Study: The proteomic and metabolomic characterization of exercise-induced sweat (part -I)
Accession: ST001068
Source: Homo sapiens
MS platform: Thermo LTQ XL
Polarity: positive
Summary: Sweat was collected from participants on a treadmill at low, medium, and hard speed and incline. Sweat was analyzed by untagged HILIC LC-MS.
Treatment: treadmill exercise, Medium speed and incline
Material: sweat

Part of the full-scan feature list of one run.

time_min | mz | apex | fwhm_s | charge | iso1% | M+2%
7.55 | 186.872 | 1.9e5 | 2 | - | - | -
7.57 | 72.080 | 1.5e5 | 9 | - | - | -
7.57 | 124.086 | 1.5e5 | 3 | - | - | -
7.59 | 186.870 | 1.7e5 | 1 | - | - | -
7.64 | 87.091 | 2.4e5 | 19 | - | - | -
7.65 | 86.096 | 1.6e5 | 2 | - | - | -
7.67 | 139.118 | 1.4e5 | 2 | - | - | -
7.69 | 86.096 | 1.7e5 | 4 | - | - | -
7.77 | 86.096 | 1.7e5 | 2 | - | - | -
7.78 | 75.100 | 1.7e5 | 31 | - | - | -
7.82 | 90.055 | 2.6e5 | 21 | - | - | -
7.83 | 124.086 | 1.6e5 | 3 | - | - | -
7.84 | 86.096 | 1.7e5 | 4 | - | - | -
7.87 | 139.119 | 1.3e5 | 2 | - | - | -
7.89 | 86.096 | 1.3e5 | 1 | - | - | -
7.92 | 75.100 | 1.6e5 | 7 | - | - | -
7.95 | 139.118 | 1.9e5 | 6 | - | - | -
7.97 | 86.096 | 1.3e5 | 4 | - | - | -
8.00 | 116.070 | 2.0e5 | 9 | - | - | -
8.03 | 87.091 | 2.4e5 | 11 | - | - | -
8.03 | 90.091 | 1.8e5 | 9 | - | - | -
8.04 | 72.080 | 1.3e5 | 1 | - | - | -
8.05 | 75.100 | 1.7e5 | 7 | - | - | -
8.06 | 86.096 | 1.5e5 | 3 | - | - | -
8.07 | 124.087 | 1.5e5 | 4 | - | - | -
8.08 | 186.879 | 1.8e5 | 2 | - | - | -
8.14 | 86.096 | 2.0e5 | 4 | - | - | -
8.15 | 106.049 | 1.3e5 | 1 | - | - | -
8.15 | 186.886 | 1.6e5 | 2 | - | - | -
8.21 | 90.091 | 1.4e5 | 4 | - | - | -
8.22 | 152.036 | 1.7e5 | 3 | - | - | -
8.23 | 151.035 | 1.4e6 | 10 | - | - | -
8.23 | 110.008 | 2.3e5 | 5 | - | - | -
8.23 | 106.050 | 1.5e5 | 1 | - | - | -
8.24 | 153.033 | 2.2e5 | 6 | - | - | -
8.24 | 86.096 | 1.4e5 | 5 | - | - | -
8.27 | 72.081 | 1.8e5 | 1 | - | - | -
8.27 | 90.092 | 1.6e5 | 3 | - | - | -
8.28 | 87.091 | 1.8e5 | 2 | - | - | -
8.33 | 75.100 | 1.9e5 | 8 | - | - | -
8.33 | 72.080 | 1.3e5 | 4 | - | - | -
8.39 | 195.122 | 2.9e5 | 12 | - | - | -
8.42 | 116.070 | 1.9e5 | 11 | - | - | -
8.43 | 115.086 | 1.4e5 | 1 | - | - | -
8.43 | 90.091 | 1.7e5 | 2 | - | - | -
8.47 | 115.086 | 1.5e5 | 3 | - | - | -
8.49 | 90.091 | 1.5e5 | 1 | - | - | -
8.50 | 75.100 | 2.0e5 | 9 | - | - | -
8.56 | 105.042 | 4.2e5 | 7 | - | - | -
8.56 | 151.035 | 1.4e5 | 1 | - | - | -
8.58 | 74.096 | 4.2e6 | 293 | - | - | -
8.58 | 186.878 | 2.2e5 | 3 | - | - | -
8.59 | 86.096 | 1.5e5 | 2 | - | - | -
8.62 | 90.091 | 1.7e5 | 9 | - | - | -
8.65 | 86.096 | 1.3e5 | 1 | - | - | -
8.66 | 87.091 | 2.4e5 | 27 | - | - | -
8.66 | 72.081 | 1.7e5 | 3 | - | - | -
8.67 | 115.086 | 1.4e5 | 2 | - | - | -
8.70 | 116.070 | 2.4e5 | 4 | - | - | -
8.70 | 86.096 | 1.5e5 | 1 | - | - | -
8.73 | 90.091 | 1.6e5 | 1 | - | - | -
8.78 | 116.070 | 1.5e5 | 1 | - | - | -
8.81 | 186.884 | 1.8e5 | 1 | - | - | -
8.82 | 186.869 | 2.0e5 | 2 | - | - | -
8.83 | 90.055 | 2.2e5 | 15 | - | - | -
8.85 | 116.070 | 1.8e5 | 2 | - | - | -
8.88 | 90.091 | 1.6e5 | 4 | - | - | -
8.88 | 86.096 | 1.5e5 | 2 | - | - | -
8.90 | 116.070 | 1.5e5 | 3 | - | - | -
8.95 | 70.065 | 1.6e5 | 1 | - | - | -
8.96 | 90.091 | 1.3e5 | 2 | - | - | -
8.98 | 86.096 | 1.4e5 | 1 | - | - | -
9.00 | 87.091 | 1.9e5 | 16 | - | - | -
9.04 | 86.096 | 1.7e5 | 3 | - | - | -
9.04 | 116.070 | 1.8e5 | 6 | - | - | -
9.11 | 186.890 | 1.5e5 | 2 | - | - | -
9.14 | 186.881 | 1.8e5 | 2 | - | - | -
9.18 | 116.070 | 1.6e5 | 6 | - | - | -
9.18 | 90.091 | 1.6e5 | 1 | - | - | -
9.23 | 87.091 | 2.3e5 | 4 | - | - | -
9.27 | 186.878 | 2.2e5 | 2 | - | - | -
9.27 | 72.081 | 1.4e5 | 2 | - | - | -
9.28 | 73.076 | 1.4e5 | 2 | - | - | -
9.28 | 83.060 | 1.5e5 | 2 | - | - | -
9.29 | 116.070 | 1.5e5 | 2 | - | - | -
9.30 | 87.091 | 1.9e5 | 4 | - | - | -
9.30 | 100.112 | 8.9e5 | 197 | - | - | -
9.30 | 186.881 | 2.0e5 | 1 | - | - | -
9.31 | 186.851 | 1.8e5 | 2 | - | - | -
9.33 | 72.080 | 1.5e5 | 4 | - | - | -
9.35 | 75.100 | 2.0e5 | 13 | - | - | -
9.36 | 86.096 | 1.5e5 | 4 | - | - | -
9.38 | 186.868 | 2.2e5 | 1 | - | - | -
9.39 | 73.076 | 1.5e5 | 2 | - | - | -
9.42 | 87.091 | 2.1e5 | 4 | - | - | -
9.43 | 116.070 | 1.7e5 | 3 | - | - | -
9.47 | 90.091 | 1.4e5 | 3 | - | - | -
9.51 | 90.091 | 1.4e5 | 1 | - | - | -
9.54 | 116.070 | 1.6e5 | 2 | - | - | -
9.55 | 74.060 | 3.1e5 | 17 | - | - | -
9.60 | 75.100 | 2.1e5 | 15 | - | - | -
9.67 | 116.070 | 1.6e5 | 7 | - | - | -
9.73 | 87.091 | 1.7e5 | 5 | - | - | -
9.77 | 88.075 | 5.0e5 | 223 | - | - | -
9.81 | 72.080 | 1.5e5 | 2 | - | - | -
9.92 | 124.086 | 1.6e5 | 3 | - | - | -
9.94 | 87.091 | 2.2e5 | 12 | - | - | -
9.94 | 186.868 | 2.4e5 | 2 | - | - | -
9.98 | 86.096 | 1.7e5 | 2 | - | - | -
9.98 | 116.070 | 1.5e5 | 3 | - | - | -
9.99 | 186.885 | 1.9e5 | 1 | - | - | -
10.12 | 87.091 | 2.0e5 | 7 | - | - | -
10.12 | 75.100 | 1.8e5 | 4 | - | - | -
10.15 | 186.878 | 1.8e5 | 2 | - | - | -
10.17 | 116.070 | 1.5e5 | 1 | - | - | -
10.19 | 75.099 | 1.6e5 | 2 | - | - | -
10.23 | 195.122 | 2.2e5 | 18 | - | - | -
10.30 | 186.873 | 2.0e5 | 1 | - | - | -
10.33 | 87.091 | 1.5e5 | 4 | - | - | -
10.34 | 195.122 | 1.5e5 | 1 | - | - | -
10.41 | 186.870 | 2.1e5 | 2 | - | - | -
10.44 | 186.876 | 2.4e5 | 2 | - | - | -
10.45 | 195.123 | 1.9e5 | 6 | - | - | -
10.49 | 86.096 | 1.3e5 | 1 | - | - | -
10.52 | 186.867 | 2.7e5 | 2 | - | - | -
10.59 | 195.122 | 1.8e5 | 3 | - | - | -
10.62 | 186.872 | 2.2e5 | 2 | - | - | -
10.65 | 84.959 | 2.4e5 | 8 | - | - | -
10.66 | 102.033 | 2.1e5 | 1 | - | - | -
10.67 | 86.096 | 1.6e5 | 2 | - | - | -
10.67 | 132.102 | 1.5e6 | 1 | - | - | -
10.67 | 213.018 | 4.8e5 | 9 | - | - | -
10.68 | 208.038 | 1.7e5 | 2 | - | - | -
10.68 | 83.060 | 1.4e5 | 2 | - | - | -
10.68 | 171.991 | 3.0e5 | 12 | - | - | -
10.69 | 167.012 | 7.2e6 | 16 | - | - | -
10.69 | 116.070 | 4.3e5 | 7 | - | - | -
10.70 | 171.005 | 1.8e5 | 8 | - | - | -
10.70 | 185.023 | 2.4e5 | 3 | - | - | -
10.71 | 86.096 | 1.6e5 | 2 | - | - | -
10.71 | 125.986 | 2.7e6 | 16 | - | - | -
10.71 | 255.944 | 6.2e5 | 9 | - | - | -
10.72 | 195.122 | 1.9e5 | 2 | - | - | -
10.73 | 168.016 | 4.4e5 | 15 | - | - | -
10.74 | 90.526 | 2.5e5 | 2 | - | - | -
10.75 | 102.127 | 1.6e5 | 1 | - | - | -
10.76 | 76.039 | 2.9e5 | 4 | - | - | -
10.77 | 185.023 | 1.6e5 | 2 | - | - | -
10.79 | 186.868 | 2.3e5 | 2 | - | - | -
10.82 | 195.122 | 1.7e5 | 1 | - | - | -
10.83 | 102.033 | 1.3e5 | 1 | - | - | -
10.85 | 74.060 | 2.8e5 | 4 | - | - | -
10.89 | 73.076 | 1.4e5 | 2 | - | - | -
10.90 | 86.096 | 1.6e5 | 2 | - | - | -
10.90 | 195.123 | 1.8e5 | 5 | - | - | -
10.93 | 171.992 | 1.5e5 | 1 | - | - | -
10.95 | 186.869 | 2.6e5 | 5 | - | - | -
10.96 | 168.016 | 2.1e5 | 5 | - | - | -
10.96 | 195.123 | 1.7e5 | 1 | - | - | -
10.96 | 83.060 | 1.7e5 | 3 | - | - | -
10.97 | 61.039 | 3.1e5 | 10 | - | - | -
10.99 | 76.039 | 2.1e5 | 7 | - | - | -
11.02 | 124.100 | 2.5e5 | 2 | - | - | -
11.02 | 86.096 | 1.8e5 | 4 | - | - | -
11.03 | 102.128 | 1.3e5 | 2 | - | - | -
11.04 | 213.019 | 1.4e5 | 2 | - | - | -
11.07 | 115.087 | 2.5e5 | 2 | - | - | -
11.09 | 83.060 | 1.6e5 | 1 | - | - | -
11.11 | 86.096 | 2.2e5 | 3 | - | - | -
11.11 | 124.100 | 2.1e5 | 5 | - | - | -
11.11 | 166.086 | 1.3e5 | 1 | - | - | -
11.15 | 186.868 | 2.4e5 | 3 | - | - | -
11.16 | 166.086 | 1.8e5 | 3 | - | - | -
11.17 | 74.060 | 2.0e5 | 6 | - | - | -
11.20 | 186.879 | 2.4e5 | 3 | - | - | -
11.22 | 115.086 | 1.5e5 | 1 | - | - | -
11.23 | 83.060 | 1.4e5 | 2 | - | - | -
11.26 | 166.086 | 1.7e5 | 2 | - | - | -
11.28 | 74.060 | 2.1e5 | 1 | - | - | -
11.29 | 186.880 | 2.2e5 | 3 | - | - | -
11.33 | 124.100 | 3.1e5 | 16 | - | - | -
11.34 | 166.085 | 2.4e5 | 6 | - | - | -
11.34 | 83.060 | 1.5e5 | 2 | - | - | -
11.36 | 94.062 | 1.4e5 | 2 | - | - | -
11.37 | 195.121 | 1.6e5 | 1 | - | - | -
11.37 | 72.080 | 1.5e5 | 2 | - | - | -
11.46 | 124.100 | 3.1e5 | 3 | - | - | -
11.50 | 83.060 | 1.4e5 | 1 | - | - | -
11.57 | 125.986 | 2.1e5 | 3 | - | - | -
11.60 | 72.081 | 1.7e5 | 3 | - | - | -
11.61 | 125.986 | 1.8e5 | 1 | - | - | -
11.62 | 186.862 | 2.0e5 | 2 | - | - | -
11.63 | 94.062 | 1.8e5 | 2 | - | - | -
11.66 | 73.076 | 1.8e5 | 2 | - | - | -
11.69 | 74.060 | 2.6e5 | 19 | - | - | -
11.69 | 94.062 | 2.1e5 | 3 | - | - | -
11.69 | 72.080 | 1.5e5 | 3 | - | - | -
11.69 | 150.058 | 1.9e5 | 1 | - | - | -
11.73 | 186.877 | 2.9e5 | 2 | - | - | -
11.75 | 72.081 | 1.4e5 | 3 | - | - | -
11.75 | 115.086 | 2.6e5 | 5 | - | - | -
11.77 | 61.039 | 3.6e5 | 14 | - | - | -
11.79 | 74.060 | 1.8e5 | 3 | - | - | -
11.79 | 72.081 | 1.9e5 | 2 | - | - | -
11.80 | 167.013 | 2.5e5 | 3 | - | - | -
11.81 | 60.057 | 5.1e5 | 78 | - | - | -
11.83 | 186.868 | 2.3e5 | 1 | - | - | -
11.84 | 167.013 | 1.8e5 | 3 | - | - | -
11.86 | 115.086 | 2.2e5 | 3 | - | - | -
11.87 | 186.876 | 2.7e5 | 2 | - | - | -
11.87 | 72.081 | 2.3e5 | 9 | - | - | -
11.88 | 195.122 | 1.3e5 | 1 | - | - | -
11.89 | 86.096 | 4.3e5 | 10 | - | - | -
11.90 | 132.102 | 3.1e6 | 6 | - | - | -
11.90 | 118.086 | 2.1e6 | 6 | - | - | -
11.90 | 139.119 | 1.6e6 | 5 | - | - | -
11.90 | 76.039 | 1.1e6 | 19 | - | - | -
11.90 | 94.062 | 7.0e5 | 7 | - | - | -
11.90 | 90.055 | 5.4e6 | 7 | - | - | -
11.90 | 124.100 | 8.7e5 | 5 | - | - | -
11.90 | 91.052 | 4.3e5 | 6 | - | - | -
11.91 | 186.885 | 2.0e5 | 2 | - | - | -
11.91 | 92.110 | 1.5e5 | 2 | - | - | -
11.93 | 93.065 | 2.6e5 | 8 | - | - | -
11.93 | 122.084 | 6.9e5 | 5 | - | - | -
11.93 | 91.058 | 1.9e5 | 1 | - | - | -
11.94 | 186.891 | 1.9e5 | 1 | - | - | -
11.95 | 83.060 | 2.2e5 | 9 | - | - | -
11.95 | 150.058 | 2.8e5 | 10 | - | - | -
11.97 | 120.065 | 2.1e5 | 5 | - | - | -
11.98 | 186.868 | 2.2e5 | 3 | - | - | -
12.02 | 61.039 | 1.8e5 | 2 | - | - | -
12.02 | 166.086 | 5.1e5 | 7 | - | - | -
12.02 | 120.065 | 2.9e5 | 4 | - | - | -
12.02 | 72.081 | 2.2e5 | 3 | - | - | -
12.03 | 116.070 | 2.0e6 | 11 | - | - | -
12.04 | 150.058 | 2.5e5 | 9 | - | - | -
12.04 | 93.065 | 2.3e5 | 6 | - | - | -
12.05 | 70.065 | 2.3e5 | 7 | - | - | -
12.14 | 72.080 | 1.9e5 | 2 | - | - | -
12.15 | 186.869 | 2.2e5 | 2 | - | - | -
12.16 | 93.065 | 1.9e5 | 3 | - | - | -
12.17 | 150.059 | 2.0e5 | 1 | - | - | -
12.19 | 74.060 | 3.2e5 | 5 | - | - | -
12.21 | 93.065 | 1.6e5 | 1 | - | - | -
12.21 | 120.065 | 1.5e5 | 1 | - | - | -
12.24 | 91.052 | 1.7e5 | 1 | - | - | -
12.26 | 186.876 | 3.2e5 | 3 | - | - | -
12.27 | 120.065 | 1.3e5 | 2 | - | - | -
12.30 | 87.091 | 1.5e5 | 2 | - | - | -
12.34 | 70.065 | 2.8e5 | 5 | - | - | -
12.34 | 186.888 | 2.4e5 | 1 | - | - | -
12.34 | 75.100 | 1.7e5 | 5 | - | - | -
12.37 | 186.867 | 2.2e5 | 2 | - | - | -
12.40 | 72.080 | 1.6e5 | 1 | - | - | -
12.45 | 139.118 | 2.1e5 | 4 | - | - | -
12.45 | 70.065 | 2.7e5 | 5 | - | - | -
12.48 | 87.091 | 1.4e5 | 3 | - | - | -
12.49 | 186.870 | 2.2e5 | 2 | - | - | -
12.50 | 139.119 | 2.3e5 | 3 | - | - | -
12.51 | 166.086 | 1.7e5 | 3 | - | - | -
12.54 | 70.065 | 2.1e5 | 9 | - | - | -
12.54 | 76.039 | 2.9e5 | 9 | - | - | -
12.55 | 87.091 | 1.7e5 | 3 | - | - | -
12.58 | 79.989 | 2.4e5 | 5 | - | - | -
12.61 | 86.096 | 2.4e5 | 2 | - | - | -
12.62 | 166.087 | 1.5e5 | 1 | - | - | -
12.62 | 105.042 | 1.3e5 | 1 | - | - | -
12.64 | 75.100 | 1.6e5 | 2 | - | - | -
12.68 | 70.065 | 1.8e5 | 9 | - | - | -
12.68 | 76.039 | 1.9e5 | 3 | - | - | -
12.70 | 186.863 | 2.4e5 | 1 | - | - | -
12.70 | 79.989 | 1.7e5 | 2 | - | - | -
12.72 | 72.081 | 1.5e5 | 3 | - | - | -
12.74 | 76.039 | 1.7e5 | 1 | - | - | -
12.74 | 90.091 | 1.3e5 | 2 | - | - | -
12.75 | 87.091 | 1.6e5 | 2 | - | - | -
12.76 | 86.096 | 1.8e5 | 6 | - | - | -
12.77 | 122.084 | 2.5e5 | 14 | - | - | -
12.77 | 195.122 | 2.1e5 | 21 | - | - | -
12.79 | 186.871 | 1.9e5 | 2 | - | - | -
12.80 | 75.100 | 1.6e5 | 4 | - | - | -
12.82 | 70.065 | 1.7e5 | 1 | - | - | -
12.85 | 75.099 | 1.4e5 | 4 | - | - | -
12.86 | 87.092 | 1.7e5 | 3 | - | - | -
12.87 | 124.087 | 1.7e5 | 1 | - | - | -
12.89 | 186.866 | 2.1e5 | 1 | - | - | -
12.89 | 70.065 | 2.0e5 | 6 | - | - | -
12.90 | 86.096 | 1.8e5 | 5 | - | - | -
12.92 | 87.092 | 1.8e5 | 4 | - | - | -
12.93 | 186.872 | 2.1e5 | 1 | - | - | -
12.94 | 83.060 | 1.5e5 | 1 | - | - | -
12.96 | 122.084 | 1.5e5 | 2 | - | - | -
12.97 | 124.087 | 1.6e5 | 4 | - | - | -
12.97 | 195.122 | 2.0e5 | 10 | - | - | -
12.98 | 186.872 | 2.2e5 | 1 | - | - | -
12.99 | 122.084 | 1.7e5 | 4 | - | - | -
12.99 | 70.065 | 1.7e5 | 4 | - | - | -
13.03 | 75.100 | 1.7e5 | 7 | - | - | -
13.03 | 76.039 | 1.6e5 | 4 | - | - | -
13.06 | 70.065 | 1.7e5 | 5 | - | - | -
13.09 | 86.096 | 1.5e5 | 5 | - | - | -
13.09 | 87.091 | 1.4e5 | 3 | - | - | -
13.12 | 79.990 | 1.6e5 | 2 | - | - | -
13.13 | 186.877 | 1.8e5 | 1 | - | - | -
13.14 | 87.092 | 1.4e5 | 1 | - | - | -
13.16 | 79.989 | 1.3e5 | 2 | - | - | -
13.17 | 86.096 | 1.8e5 | 4 | - | - | -
13.18 | 76.039 | 1.5e5 | 3 | - | - | -
13.19 | 195.122 | 2.3e5 | 21 | - | - | -
13.23 | 122.084 | 1.3e5 | 3 | - | - | -
13.25 | 86.096 | 1.5e5 | 2 | - | - | -
13.26 | 70.065 | 1.6e5 | 9 | - | - | -
13.26 | 79.989 | 2.1e5 | 5 | - | - | -
13.26 | 124.086 | 2.0e5 | 4 | - | - | -
13.29 | 75.100 | 1.6e5 | 7 | - | - | -
13.29 | 122.084 | 1.3e5 | 4 | - | - | -
13.30 | 73.076 | 1.4e5 | 2 | - | - | -
13.36 | 70.065 | 2.2e5 | 3 | - | - | -
13.37 | 195.122 | 1.8e5 | 4 | - | - | -
13.37 | 86.096 | 1.6e5 | 3 | - | - | -
13.38 | 186.862 | 1.6e5 | 2 | - | - | -
13.40 | 75.100 | 1.6e5 | 5 | - | - | -
13.41 | 79.989 | 1.4e5 | 2 | - | - | -
13.42 | 70.065 | 1.3e5 | 1 | - | - | -
13.44 | 186.860 | 1.7e5 | 2 | - | - | -
13.46 | 195.122 | 1.6e5 | 1 | - | - | -
13.46 | 79.989 | 2.4e5 | 4 | - | - | -
13.52 | 195.123 | 2.2e5 | 6 | - | - | -
13.52 | 124.087 | 2.1e5 | 29 | - | - | -
13.53 | 186.870 | 1.7e5 | 3 | - | - | -
13.53 | 87.091 | 1.4e5 | 4 | - | - | -
13.56 | 186.878 | 1.4e5 | 1 | - | - | -
13.60 | 70.065 | 1.4e5 | 2 | - | - | -
13.61 | 87.092 | 1.5e5 | 4 | - | - | -
13.63 | 75.100 | 1.8e5 | 12 | - | - | -
13.67 | 195.122 | 1.6e5 | 9 | - | - | -
13.69 | 186.874 | 1.7e5 | 2 | - | - | -
13.72 | 75.100 | 1.6e5 | 4 | - | - | -
13.77 | 86.096 | 1.4e5 | 3 | - | - | -
13.77 | 75.100 | 1.3e5 | 9 | - | - | -
13.77 | 79.990 | 1.6e5 | 10 | - | - | -
13.84 | 195.123 | 1.6e5 | 2 | - | - | -
13.85 | 124.087 | 2.2e5 | 11 | - | - | -
13.86 | 87.092 | 1.3e5 | 2 | - | - | -
13.91 | 86.096 | 1.5e5 | 7 | - | - | -
13.93 | 79.989 | 1.6e5 | 2 | - | - | -
13.98 | 186.874 | 1.4e5 | 1 | - | - | -
13.99 | 195.123 | 1.6e5 | 8 | - | - | -
14.00 | 186.879 | 1.4e5 | 2 | - | - | -
14.03 | 75.100 | 1.3e5 | 1 | - | - | -
14.08 | 70.065 | 1.5e5 | 1 | - | - | -
14.14 | 86.096 | 1.4e5 | 4 | - | - | -
14.18 | 195.122 | 1.4e5 | 4 | - | - | -
14.23 | 86.096 | 1.6e5 | 3 | - | - | -
14.29 | 75.100 | 1.5e5 | 4 | - | - | -
14.30 | 70.065 | 1.4e5 | 3 | - | - | -
14.37 | 124.087 | 2.3e5 | 6 | - | - | -
14.40 | 83.060 | 1.5e5 | 2 | - | - | -
14.40 | 74.060 | 1.9e5 | 42 | - | - | -
14.46 | 186.876 | 1.8e5 | 4 | - | - | -
14.57 | 195.122 | 1.6e5 | 4 | - | - | -
14.60 | 86.096 | 1.8e5 | 9 | - | - | -
14.65 | 118.086 | 3.1e5 | 21 | - | - | -
14.71 | 105.042 | 1.8e5 | 4 | - | - | -
14.77 | 186.871 | 1.4e5 | 2 | - | - | -
14.83 | 105.042 | 1.3e5 | 5 | - | - | -
14.87 | 83.060 | 1.4e5 | 5 | - | - | -
14.92 | 86.096 | 1.4e5 | 7 | - | - | -
14.92 | 105.042 | 1.3e5 | 3 | - | - | -
14.93 | 186.876 | 1.3e5 | 1 | - | - | -
14.94 | 83.060 | 1.4e5 | 3 | - | - | -
14.97 | 186.871 | 1.6e5 | 1 | - | - | -
15.00 | 186.867 | 1.4e5 | 1 | - | - | -
15.11 | 86.096 | 1.5e5 | 14 | - | - | -
15.16 | 83.060 | 1.4e5 | 3 | - | - | -
15.17 | 186.874 | 1.3e5 | 2 | - | - | -
15.22 | 186.870 | 1.6e5 | 4 | - | - | -
15.24 | 105.042 | 1.6e5 | 19 | - | - | -
15.34 | 186.876 | 1.4e5 | 1 | - | - | -
15.36 | 86.096 | 1.6e5 | 6 | - | - | -
15.51 | 86.096 | 1.4e5 | 4 | - | - | -
15.65 | 124.087 | 1.5e5 | 33 | - | - | -
15.71 | 86.096 | 1.3e5 | 13 | - | - | -
15.73 | 186.882 | 1.4e5 | 1 | - | - | -
15.81 | 186.876 | 1.5e5 | 1 | - | - | -
15.84 | 86.096 | 1.3e5 | 4 | - | - | -
15.88 | 86.096 | 1.5e5 | 4 | - | - | -
15.90 | 217.104 | 1.6e5 | 2 | - | - | -
15.94 | 186.867 | 1.3e5 | 1 | - | - | -
15.98 | 186.867 | 1.4e5 | 3 | - | - | -
15.99 | 124.086 | 1.6e5 | 27 | - | - | -
16.00 | 186.876 | 1.6e5 | 1 | - | - | -
16.12 | 74.060 | 1.5e5 | 28 | - | - | -
16.19 | 86.096 | 1.4e5 | 4 | - | - | -
16.33 | 124.087 | 1.7e5 | 12 | - | - | -
16.34 | 83.060 | 1.7e5 | 4 | - | - | -
16.36 | 186.871 | 1.6e5 | 1 | - | - | -
16.36 | 86.096 | 1.5e5 | 10 | - | - | -
16.39 | 74.060 | 1.3e5 | 6 | - | - | -
